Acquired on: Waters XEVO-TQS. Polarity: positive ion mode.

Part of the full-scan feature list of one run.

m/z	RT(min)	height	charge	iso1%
177.547	4.88	3.6e6	-	-
133.745	4.88	2.9e6	-	-
283.139	4.88	2.4e6	-	-
178.828	4.88	2.2e6	-	-
227.239	4.91	8.6e6	-	-
69.128	4.91	4.1e6	-	-
129.135	4.91	3.9e6	-	-
237.932	4.91	2.9e6	-	-
170.631	4.91	2.8e6	-	-
176.971	4.91	2.8e6	-	-
453.004	4.91	2.5e6	-	-
227.559	4.91	2.4e6	-	-
237.548	4.91	2.2e6	-	-
128.750	4.95	5.2e6	-	-
238.060	4.95	3.7e6	-	-
238.124	4.95	3.5e6	-	-
88.277	4.95	3.4e6	-	-
283.075	4.95	3.3e6	-	-
237.164	4.95	2.7e6	-	-
237.740	4.95	2.5e6	-	-
160.642	4.95	2.4e6	-	-
179.340	4.95	2.3e6	-	-
171.208	4.98	4.2e6	-	-
179.212	4.98	4.0e6	-	-
68.551	4.98	4.0e6	-	-
292.808	4.98	3.3e6	-	-
238.188	4.98	2.4e6	-	-
68.744	5.01	4.5e6	-	-
233.450	5.01	3.8e6	-	-
171.400	5.01	3.6e6	-	-
223.973	5.01	3.2e6	-	-
55.743	5.01	2.3e6	-	-
464.337	5.05	1.1e7	-	-
464.401	5.05	7.8e6	-	-
464.080	5.05	7.7e6	-	-
464.529	5.05	7.0e6	-	-
464.593	5.05	6.9e6	-	-
222.116	5.05	5.8e6	-	-
237.036	5.05	4.3e6	-	-
117.864	5.05	4.2e6	-	-
465.041	5.05	3.9e6	-	-
464.913	5.05	3.7e6	-	-
113.893	5.05	3.3e6	-	-
236.972	5.05	2.9e6	-	-
327.192	5.05	2.7e6	-	-
236.459	5.08	7.4e6	-	-
464.465	5.08	5.9e6	-	-
239.341	5.08	4.4e6	-	-
146.233	5.08	3.0e6	-	-
182.478	5.08	2.8e6	-	-
238.701	5.08	2.5e6	-	-
236.139	5.11	1.3e7	-	-
193.941	5.11	8.6e6	-	-
279.681	5.11	6.3e6	-	-
171.272	5.11	4.7e6	-	-
128.622	5.11	3.8e6	-	-
194.965	5.11	3.5e6	-	-
237.100	5.11	3.2e6	-	-
236.651	5.11	2.9e6	-	-
221.604	5.11	2.6e6	-	-
237.228	5.11	2.6e6	-	-
234.923	5.11	2.5e6	-	-
297.162	5.11	2.4e6	-	-
236.075	5.15	1.7e7	-	-
508.385	5.15	1.7e7	-	-
235.947	5.15	1.5e7	-	-
508.257	5.15	1.4e7	-	-
235.883	5.15	1.4e7	-	-
508.001	5.15	1.4e7	-	-
507.937	5.15	1.4e7	-	-
508.449	5.15	1.3e7	-	-
235.819	5.15	1.3e7	-	-
508.065	5.15	1.3e7	-	-
236.267	5.15	1.2e7	-	-
507.873	5.15	1.1e7	-	-
236.395	5.15	9.9e6	-	-
508.513	5.15	9.5e6	-	-
178.380	5.15	8.3e6	-	-
509.089	5.15	6.2e6	-	-
280.258	5.15	6.0e6	-	-
233.514	5.15	4.3e6	-	-
170.823	5.15	4.2e6	-	-
236.716	5.15	3.3e6	-	-
239.085	5.15	3.3e6	-	-
220.835	5.15	3.3e6	-	-
252.083	5.15	3.1e6	-	-
101.277	5.15	3.0e6	-	-
216.673	5.15	2.8e6	-	-
239.149	5.15	2.8e6	-	-
146.169	5.15	2.6e6	-	-
55.679	5.15	2.3e6	-	-
236.203	5.18	1.4e7	-	-
235.755	5.18	1.3e7	-	-
236.331	5.18	1.1e7	-	-
553.265	5.18	9.6e6	-	-
295.177	5.18	4.1e6	-	-
150.075	5.18	4.0e6	-	-
237.420	5.18	3.8e6	-	-
292.936	5.18	3.5e6	-	-
87.636	5.18	2.8e6	-	-
220.963	5.18	2.8e6	-	-
217.441	5.18	2.7e6	-	-
148.923	5.18	2.6e6	-	-
235.243	5.18	2.5e6	-	-
195.349	5.18	2.3e6	-	-
552.112	5.22	2.1e7	-	-
552.240	5.22	1.9e7	-	-
552.368	5.22	1.9e7	-	-
552.176	5.22	1.9e7	-	-
552.496	5.22	1.9e7	-	-
552.432	5.22	1.8e7	-	-
552.048	5.22	1.8e7	-	-
551.920	5.22	1.7e7	-	-
551.984	5.22	1.7e7	-	-
552.304	5.22	1.6e7	-	-
552.560	5.22	1.6e7	-	-
551.856	5.22	1.4e7	-	-
552.624	5.22	1.4e7	-	-
553.137	5.22	1.1e7	-	-
553.072	5.22	1.0e7	-	-
552.688	5.22	9.8e6	-	-
552.880	5.22	9.2e6	-	-
553.201	5.22	8.6e6	-	-
552.752	5.22	8.3e6	-	-
552.816	5.22	8.0e6	-	-
553.393	5.22	7.5e6	-	-
236.523	5.22	7.1e6	-	-
222.308	5.22	6.7e6	-	-
553.713	5.22	5.3e6	-	-
295.305	5.22	4.4e6	-	-
294.857	5.22	4.1e6	-	-
295.433	5.22	3.6e6	-	-
226.662	5.22	3.4e6	-	-
221.155	5.22	3.2e6	-	-
220.771	5.22	3.1e6	-	-
113.829	5.22	3.0e6	-	-
596.927	5.25	2.0e7	-	-
597.439	5.25	1.9e7	-	-
236.011	5.25	1.7e7	-	-
597.503	5.25	1.5e7	-	-
235.691	5.25	1.1e7	-	-
235.627	5.25	9.5e6	-	-
194.069	5.25	7.8e6	-	-
236.587	5.25	5.4e6	-	-
133.938	5.25	3.7e6	-	-
217.121	5.25	3.6e6	-	-
295.049	5.25	3.4e6	-	-
214.240	5.25	3.3e6	-	-
237.868	5.25	3.0e6	-	-
237.356	5.25	2.8e6	-	-
170.631	5.25	2.6e6	-	-
128.942	5.28	4.4e6	-	-
217.313	5.28	3.7e6	-	-
99.484	5.28	3.5e6	-	-
146.041	5.28	3.3e6	-	-
133.681	5.28	3.0e6	-	-
178.188	5.32	1.0e7	-	-
73.995	5.32	7.5e6	-	-
177.611	5.32	6.6e6	-	-
179.917	5.32	6.1e6	-	-
146.361	5.32	4.8e6	-	-
180.237	5.32	4.6e6	-	-
87.700	5.32	4.4e6	-	-
56.063	5.32	3.8e6	-	-
252.147	5.32	2.7e6	-	-
684.571	5.35	3.0e7	-	-
146.105	5.35	3.4e6	-	-
69.064	5.39	4.7e6	-	-
149.691	5.39	3.6e6	-	-
145.657	5.39	3.2e6	-	-
149.179	5.42	6.0e6	-	-
252.980	5.42	4.9e6	-	-
129.199	5.42	4.5e6	-	-
149.819	5.42	4.1e6	-	-
145.849	5.42	3.6e6	-	-
293.192	5.45	1.1e7	-	-
158.272	5.45	9.7e6	-	-
293.000	5.45	9.2e6	-	-
177.739	5.45	9.1e6	-	-
177.867	5.45	9.0e6	-	-
292.808	5.45	8.8e6	-	-
158.208	5.45	6.5e6	-	-
293.448	5.45	6.4e6	-	-
158.016	5.45	6.3e6	-	-
158.144	5.45	6.3e6	-	-
157.952	5.45	6.1e6	-	-
158.336	5.45	5.7e6	-	-
157.824	5.45	5.5e6	-	-
293.512	5.45	4.9e6	-	-
170.887	5.45	4.3e6	-	-
293.064	5.49	1.3e7	-	-
293.256	5.49	1.3e7	-	-
293.384	5.49	9.6e6	-	-
292.680	5.49	9.2e6	-	-
148.923	5.49	8.8e6	-	-
292.936	5.49	8.5e6	-	-
293.128	5.49	8.3e6	-	-
148.987	5.49	8.1e6	-	-
292.872	5.49	8.1e6	-	-
149.051	5.49	7.9e6	-	-
148.794	5.49	7.8e6	-	-
149.243	5.49	7.5e6	-	-
149.115	5.49	7.2e6	-	-
292.744	5.49	7.0e6	-	-
293.320	5.49	7.0e6	-	-
148.730	5.49	6.5e6	-	-
128.814	5.49	4.7e6	-	-
148.538	5.49	4.7e6	-	-
149.947	5.49	4.6e6	-	-
128.686	5.49	3.6e6	-	-
527.144	5.52	4.1e7	-	-
178.444	5.52	6.0e6	-	-
280.193	5.52	6.0e6	-	-
74.315	5.52	5.5e6	-	-
129.007	5.52	4.5e6	-	-
145.721	5.52	3.8e6	-	-
272.318	5.56	9.5e6	-	-
272.254	5.56	8.6e6	-	-
73.867	5.56	7.5e6	-	-
271.997	5.56	6.9e6	-	-
178.508	5.56	4.7e6	-	-
68.551	5.56	4.7e6	-	-
129.071	5.56	3.9e6	-	-
239.341	5.56	3.8e6	-	-
150.203	5.56	3.7e6	-	-
173.129	5.56	3.6e6	-	-
161.090	5.56	3.1e6	-	-
228.071	5.59	4.3e7	-	-
228.199	5.59	4.3e7	-	-
227.943	5.59	4.3e7	-	-
228.007	5.59	4.3e7	-	-
228.135	5.59	4.2e7	-	-
228.263	5.59	4.0e7	-	-
227.879	5.59	3.9e7	-	-
228.327	5.59	3.9e7	-	-
228.391	5.59	3.9e7	-	-
228.455	5.59	3.9e7	-	-
227.815	5.59	3.8e7	-	-
227.751	5.59	3.0e7	-	-
228.519	5.59	2.8e7	-	-
227.687	5.59	2.8e7	-	-
250.034	5.59	2.3e7	-	-
249.842	5.59	2.3e7	-	-
250.098	5.59	2.2e7	-	-
250.227	5.59	2.0e7	-	-
250.162	5.59	2.0e7	-	-
250.291	5.59	2.0e7	-	-
249.970	5.59	2.0e7	-	-
250.419	5.59	1.9e7	-	-
228.583	5.59	1.9e7	-	-
250.355	5.59	1.8e7	-	-
249.906	5.59	1.8e7	-	-
249.714	5.59	1.7e7	-	-
250.483	5.59	1.6e7	-	-
177.996	5.59	1.0e7	-	-
271.869	5.59	8.7e6	-	-
272.061	5.59	8.3e6	-	-
272.382	5.59	7.7e6	-	-
222.244	5.59	5.3e6	-	-
69.000	5.59	5.2e6	-	-
194.453	5.59	4.4e6	-	-
128.622	5.59	4.2e6	-	-
226.662	5.59	3.9e6	-	-
182.350	5.59	3.6e6	-	-
146.425	5.62	1.5e7	-	-
144.376	5.62	1.5e7	-	-
68.872	5.62	5.1e6	-	-
222.180	5.62	5.0e6	-	-
221.668	5.62	4.9e6	-	-
147.130	5.66	2.5e7	-	-
146.553	5.66	2.0e7	-	-
233.962	5.66	1.0e7	-	-
233.770	5.66	9.2e6	-	-
233.898	5.66	8.7e6	-	-
234.154	5.66	7.7e6	-	-
234.218	5.66	6.5e6	-	-
234.410	5.66	5.7e6	-	-
146.169	5.66	4.9e6	-	-
234.346	5.66	4.5e6	-	-
171.144	5.66	4.1e6	-	-
87.700	5.66	4.0e6	-	-
118.312	5.66	3.8e6	-	-
145.977	5.66	3.6e6	-	-
149.755	5.66	3.4e6	-	-
144.824	5.69	5.7e7	-	-
145.208	5.69	5.1e7	-	-
144.568	5.69	4.8e7	-	-
147.065	5.69	2.4e7	-	-
147.194	5.69	2.0e7	-	-
146.489	5.69	1.8e7	-	-
219.042	5.69	1.6e7	-	-
219.234	5.69	1.6e7	-	-
218.978	5.69	1.6e7	-	-
218.850	5.69	1.5e7	-	-
219.362	5.69	1.4e7	-	-
219.106	5.69	1.4e7	-	-
219.298	5.69	1.3e7	-	-
219.170	5.69	1.3e7	-	-
218.914	5.69	1.3e7	-	-
219.426	5.69	1.1e7	-	-
218.722	5.69	1.1e7	-	-
234.090	5.69	8.8e6	-	-
218.658	5.69	8.3e6	-	-
148.859	5.69	7.4e6	-	-
234.282	5.69	6.2e6	-	-
145.465	5.69	5.6e6	-	-
149.307	5.69	5.6e6	-	-
55.743	5.69	5.0e6	-	-
150.267	5.69	3.8e6	-	-
218.786	5.73	1.1e7	-	-
178.060	5.73	1.1e7	-	-
279.617	5.73	6.3e6	-	-
279.745	5.73	6.3e6	-	-
235.371	5.73	5.2e6	-	-
216.737	5.73	4.9e6	-	-
171.080	5.73	3.4e6	-	-
236.459	5.73	2.9e6	-	-
279.489	5.76	1.1e7	-	-
233.834	5.76	8.9e6	-	-
234.026	5.76	7.6e6	-	-
233.706	5.76	7.5e6	-	-
235.563	5.76	7.2e6	-	-
222.052	5.76	6.0e6	-	-
114.085	5.76	4.2e6	-	-
170.759	5.76	4.1e6	-	-
170.823	5.76	3.7e6	-	-
235.179	5.76	3.6e6	-	-
171.400	5.76	3.1e6	-	-
178.252	5.79	1.2e7	-	-
177.931	5.79	1.1e7	-	-
177.803	5.79	8.2e6	-	-
73.739	5.79	7.7e6	-	-
147.386	5.79	6.6e6	-	-
280.386	5.79	5.9e6	-	-
235.435	5.79	5.2e6	-	-
68.936	5.79	4.6e6	-	-
181.774	5.79	4.6e6	-	-
217.057	5.79	4.6e6	-	-
217.313	5.79	4.5e6	-	-
170.951	5.79	4.0e6	-	-
171.336	5.79	3.6e6	-	-
253.940	5.79	3.6e6	-	-
144.888	5.83	5.5e7	-	-
146.681	5.83	2.7e7	-	-
145.336	5.83	2.1e7	-	-
343.455	5.83	1.4e7	-	-
99.868	5.83	1.3e7	-	-
343.519	5.83	1.3e7	-	-
99.612	5.83	1.1e7	-	-
278.529	5.83	7.8e6	-	-
74.187	5.83	7.7e6	-	-
235.499	5.83	5.4e6	-	-
343.839	5.83	5.1e6	-	-
216.865	5.83	5.1e6	-	-
68.808	5.83	4.5e6	-	-
254.132	5.83	4.2e6	-	-
69.256	5.83	3.8e6	-	-
146.041	5.83	3.5e6	-	-
145.849	5.83	3.4e6	-	-
254.068	5.83	3.0e6	-	-
147.001	5.86	2.9e7	-	-
147.322	5.86	1.2e7	-	-
233.578	5.86	7.7e6	-	-
233.642	5.86	6.9e6	-	-
69.128	5.86	6.1e6	-	-
233.514	5.86	5.7e6	-	-
74.379	5.86	4.8e6	-	-
239.213	5.86	4.7e6	-	-
128.878	5.86	3.9e6	-	-
194.773	5.86	3.7e6	-	-
221.732	5.86	3.6e6	-	-
148.218	5.86	3.4e6	-	-
170.631	5.86	3.2e6	-	-
145.016	5.90	5.5e7	-	-
144.440	5.90	3.5e7	-	-
146.873	5.90	2.8e7	-	-
146.937	5.90	2.6e7	-	-
146.745	5.90	2.6e7	-	-
146.809	5.90	2.4e7	-	-
329.177	5.90	1.6e7	-	-
145.400	5.90	1.2e7	-	-
99.740	5.90	1.1e7	-	-
329.561	5.90	9.6e6	-	-
329.625	5.90	7.6e6	-	-
99.548	5.90	7.5e6	-	-
279.553	5.90	7.1e6	-	-
217.185	5.90	7.0e6	-	-
217.121	5.90	6.4e6	-	-
217.249	5.90	6.4e6	-	-
216.929	5.90	5.9e6	-	-
216.993	5.90	5.6e6	-	-
233.450	5.90	5.5e6	-	-
329.817	5.90	5.5e6	-	-
216.801	5.90	5.3e6	-	-
279.873	5.90	5.0e6	-	-
221.796	5.90	4.2e6	-	-
145.913	5.90	3.7e6	-	-
144.952	5.93	6.2e7	-	-
144.696	5.93	5.5e7	-	-
145.144	5.93	5.4e7	-	-
